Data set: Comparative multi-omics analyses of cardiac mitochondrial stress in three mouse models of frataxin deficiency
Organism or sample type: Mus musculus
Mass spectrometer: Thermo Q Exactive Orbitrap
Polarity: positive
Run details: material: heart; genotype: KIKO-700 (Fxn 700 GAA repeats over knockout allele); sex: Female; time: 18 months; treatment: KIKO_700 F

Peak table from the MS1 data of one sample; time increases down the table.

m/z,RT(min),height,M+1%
383.011,8.04,8.4e4,23
311.040,8.04,6.4e4,-
369.029,8.04,5.7e4,-
328.002,8.04,4.7e4,-
327.018,8.04,4.4e4,-
330.060,8.04,3.1e4,-
140.070,8.04,3.0e4,-
292.992,8.07,1.3e5,-
353.051,8.07,8.1e4,-
307.025,8.07,6.1e4,-
302.117,8.07,5.6e4,-
323.003,8.07,4.5e4,-
266.093,8.07,3.6e4,-
259.122,8.07,3.2e4,-
205.105,8.07,3.2e4,-
465.014,8.07,3.1e4,-
250.981,8.07,3.0e4,-
295.063,8.09,3.1e4,-
277.015,8.11,9.1e4,-
312.024,8.11,2.7e4,-
198.011,8.11,2.7e4,-
148.097,8.13,3.1e5,9
120.102,8.13,2.7e5,-
160.133,8.13,1.3e5,-
195.012,8.13,5.7e4,-
398.989,8.13,5.1e4,-
368.978,8.13,4.6e4,-
230.033,8.13,4.2e4,-
339.133,8.13,3.3e4,-
252.016,8.15,2.1e5,-
190.108,8.15,6.8e4,-
211.039,8.15,3.8e4,-
217.119,8.15,3.8e4,-
252.066,8.15,3.8e4,-
193.144,8.15,3.0e4,-
165.066,8.15,2.7e4,-
166.108,8.17,3.5e5,6
143.082,8.17,9.7e4,-
172.133,8.17,5.4e4,-
182.118,8.19,2.1e5,12
212.128,8.19,9.3e4,-
194.085,8.19,5.7e4,-
127.061,8.19,2.8e4,-
99.092,8.19,2.8e4,-
215.223,8.21,1.4e5,-
187.108,8.21,1.1e5,-
216.123,8.23,9.0e4,-
155.082,8.23,7.1e4,-
129.139,8.23,3.3e4,-
171.077,8.25,7.7e4,-
353.001,8.25,5.9e4,-
134.081,8.25,4.7e4,-
218.034,8.25,4.4e4,-
219.134,8.25,3.6e4,-
172.116,8.25,2.9e4,-
192.123,8.27,2.5e5,-
246.095,8.27,9.0e4,-
206.046,8.27,7.7e4,-
265.059,8.27,5.2e4,-
249.082,8.27,4.9e4,-
228.028,8.27,3.6e4,-
130.050,8.29,1.5e5,-
103.087,8.29,7.2e4,-
201.124,8.29,3.8e4,-
76.076,8.29,3.2e4,-
147.077,8.29,2.8e4,-
263.085,8.32,1.5e5,20
215.139,8.32,1.5e5,-
304.062,8.32,6.0e4,-
213.124,8.32,3.7e4,-
339.071,8.32,2.8e4,-
241.103,8.34,1.9e5,14
257.081,8.34,1.0e5,-
189.074,8.34,1.0e5,-
116.066,8.34,6.5e4,-
162.050,8.34,5.5e4,-
320.040,8.34,5.5e4,-
152.082,8.34,5.3e4,-
241.165,8.34,4.7e4,-
136.043,8.34,4.1e4,-
181.035,8.34,4.0e4,-
125.090,8.34,3.9e4,-
171.090,8.34,2.9e4,-
279.063,8.36,1.3e5,-
116.066,8.36,9.0e4,-
119.016,8.36,7.5e4,-
263.137,8.36,4.4e4,-
380.048,8.36,4.1e4,-
119.083,8.36,3.9e4,-
133.076,8.36,3.1e4,-
181.097,8.36,2.9e4,-
159.113,8.38,1.8e5,-
192.074,8.38,1.2e5,-
277.090,8.38,7.6e4,-
146.019,8.38,7.6e4,-
118.082,8.38,7.3e4,-
186.087,8.38,5.9e4,-
168.077,8.38,5.1e4,-
312.123,8.38,5.0e4,-
328.063,8.38,4.4e4,-
141.102,8.38,3.2e4,-
268.061,8.38,3.2e4,-
136.049,8.38,3.1e4,-
122.060,8.38,3.0e4,-
146.165,8.40,3.3e5,10
70.065,8.40,2.0e5,-
158.165,8.40,8.2e4,-
242.152,8.40,4.8e4,-
118.091,8.40,4.7e4,-
286.033,8.40,4.6e4,-
250.051,8.40,3.2e4,-
334.105,8.40,3.0e4,-
274.060,8.40,3.0e4,-
322.055,8.42,2.5e5,-
174.149,8.42,2.4e5,-
239.088,8.42,2.3e5,12
205.119,8.42,2.0e5,-
157.097,8.42,1.0e5,-
203.223,8.42,1.0e5,-
347.108,8.42,8.3e4,-
117.068,8.42,6.3e4,-
164.092,8.42,6.3e4,-
140.082,8.42,6.0e4,-
198.087,8.42,4.4e4,-
153.102,8.42,4.2e4,-
102.034,8.42,4.0e4,-
299.119,8.42,4.0e4,-
176.165,8.42,3.5e4,-
128.082,8.42,3.5e4,-
154.086,8.42,3.1e4,-
318.024,8.42,2.8e4,-
296.042,8.42,2.8e4,-
203.139,8.42,2.7e4,-
255.065,8.44,3.2e5,13
219.098,8.44,1.6e5,-
214.039,8.44,9.3e4,-
277.047,8.44,8.8e4,-
172.097,8.44,4.0e4,-
119.060,8.44,3.8e4,-
198.061,8.44,3.6e4,-
214.056,8.44,3.4e4,-
261.070,8.46,6.9e4,-
116.076,8.46,5.0e4,-
182.093,8.46,4.4e4,-
201.027,8.46,4.1e4,-
161.092,8.46,2.9e4,-
220.043,8.46,2.9e4,-
188.092,8.46,2.8e4,-
258.040,8.48,9.4e4,-
241.079,8.48,6.7e4,-
423.094,8.48,4.9e4,-
242.062,8.48,3.6e4,-
299.066,8.48,3.5e4,-
392.149,8.48,3.2e4,-
285.103,8.50,1.4e5,-
391.059,8.50,4.3e4,-
157.061,8.50,3.9e4,-
175.023,8.50,3.5e4,-
156.138,8.50,3.4e4,-
407.116,8.50,3.2e4,-
170.081,8.50,2.8e4,-
280.139,8.52,1.1e5,-
109.076,8.52,6.6e4,-
688.157,8.52,5.6e4,-
231.171,8.52,4.0e4,-
259.190,8.52,3.5e4,-
196.004,8.52,3.2e4,-
292.071,8.52,3.0e4,-
206.067,8.52,3.0e4,-
107.967,8.54,1.2e5,-
224.088,8.54,1.1e5,-
226.073,8.54,8.5e4,-
181.020,8.54,5.7e4,-
536.166,8.54,5.4e4,-
262.128,8.54,5.1e4,-
239.106,8.54,5.0e4,-
89.071,8.54,5.0e4,-
324.087,8.54,4.6e4,-
759.222,8.54,4.3e4,-
218.103,8.54,4.0e4,-
226.033,8.54,3.5e4,-
186.043,8.54,3.4e4,-
317.085,8.54,3.4e4,-
196.035,8.54,3.3e4,-
229.170,8.56,2.1e5,-
105.104,8.56,1.4e5,-
229.136,8.56,1.4e5,-
270.202,8.56,8.3e4,-
229.177,8.56,7.8e4,-
208.082,8.56,4.6e4,-
243.184,8.56,4.4e4,-
282.014,8.56,3.9e4,-
164.074,8.59,1.8e5,-
184.003,8.59,1.7e5,-
207.081,8.59,1.2e5,-
227.070,8.59,1.1e5,-
147.048,8.59,9.9e4,-
104.113,8.59,5.8e4,-
335.028,8.59,5.2e4,-
235.067,8.59,4.7e4,-
